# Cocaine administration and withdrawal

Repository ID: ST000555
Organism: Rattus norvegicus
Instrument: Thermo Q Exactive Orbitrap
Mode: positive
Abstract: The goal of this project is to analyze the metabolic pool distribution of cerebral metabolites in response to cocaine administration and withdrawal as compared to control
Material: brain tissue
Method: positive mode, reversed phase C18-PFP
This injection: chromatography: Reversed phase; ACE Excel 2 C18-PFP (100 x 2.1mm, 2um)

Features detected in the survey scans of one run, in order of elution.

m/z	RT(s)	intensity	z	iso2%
920.6	38	5.5e4	1	-
803.4	38	5.5e4	-	-
642.5	38	5.5e4	-	-
827.5	38	5.4e4	1	-
649.9	38	5.4e4	-	-
871.2	38	5.3e4	1	-
767.5	38	5.2e4	-	-
739.9	38	5.2e4	-	-
315.9	38	5.2e4	-	-
218.1	38	5.1e4	-	-
786.3	38	5.1e4	1	-
592.6	38	5.1e4	-	-
771.4	38	5.1e4	1	-
879.5	38	5.1e4	-	-
705.9	38	5.0e4	-	-
550.2	38	5.0e4	-	-
873.3	38	5.0e4	1	-
480.0	38	5.0e4	-	-
723.1	38	5.0e4	-	-
958.7	38	5.0e4	-	-
862.0	38	4.9e4	-	-
601.9	38	4.9e4	-	-
666.5	38	4.9e4	-	-
773.3	38	4.9e4	1	-
901.6	38	4.8e4	1	-
831.9	38	4.8e4	1	-
857.8	38	4.8e4	-	-
719.5	38	4.7e4	-	-
987.4	38	4.7e4	1	-
800.3	38	4.7e4	-	-
582.9	38	4.6e4	-	-
769.2	38	4.6e4	-	-
845.4	38	4.6e4	-	-
908.7	38	4.6e4	-	-
840.8	38	4.6e4	-	-
880.6	38	4.5e4	-	-
707.3	38	4.5e4	1	-
731.6	38	4.5e4	-	-
497.3	38	4.4e4	-	-
765.1	38	4.4e4	-	-
608.8	38	4.4e4	-	-
718.6	38	4.4e4	-	-
612.8	38	4.4e4	-	-
100.2	38	4.3e4	-	-
583.7	38	4.3e4	-	-
909.4	38	4.3e4	-	-
896.1	38	4.2e4	-	-
824.4	38	4.2e4	-	-
640.8	38	4.2e4	-	-
903.4	38	4.1e4	1	-
788.8	38	4.1e4	1	-
947.7	38	4.1e4	-	-
663.4	38	4.1e4	-	-
643.5	38	4.0e4	-	-
595.9	38	4.0e4	-	-
933.6	38	4.0e4	-	-
618.0	38	4.0e4	-	-
807.4	38	4.0e4	-	-
725.8	38	3.9e4	-	-
915.7	38	3.9e4	-	-
791.4	38	3.8e4	-	-
760.9	38	3.8e4	-	-
622.9	38	3.8e4	-	-
652.9	38	3.7e4	-	-
794.5	38	3.7e4	-	-
894.6	38	3.6e4	-	-
751.3	38	3.6e4	-	-
732.8	38	3.6e4	-	-
640.0	38	3.5e4	-	-
749.8	38	3.5e4	-	-
912.4	38	3.5e4	-	-
488.7	38	3.4e4	-	-
753.0	38	3.3e4	-	-
219.1	38	3.3e4	-	-
491.9	38	3.3e4	-	-
569.3	38	3.1e4	-	-
864.7	38	3.1e4	-	-
639.1	38	3.1e4	-	-
683.8	38	3.1e4	-	-
164.1	39	1.5e5	1	-
887.6	39	8.1e4	-	-
206.2	39	7.6e4	-	-
953.6	39	6.6e4	1	-
892.7	39	6.2e4	-	-
905.2	39	6.1e4	1	-
114.2	39	6.0e4	-	-
847.1	39	5.5e4	-	-
830.6	39	5.5e4	-	-
780.7	39	5.3e4	-	-
937.1	39	5.3e4	-	-
977.9	39	5.2e4	-	-
858.8	39	5.1e4	1	-
926.7	39	5.1e4	-	-
928.4	39	5.0e4	1	-
636.9	39	4.9e4	1	-
819.3	39	4.8e4	-	-
978.4	39	4.7e4	-	-
907.3	39	4.6e4	-	-
815.6	39	4.6e4	-	-
770.9	39	4.6e4	1	-
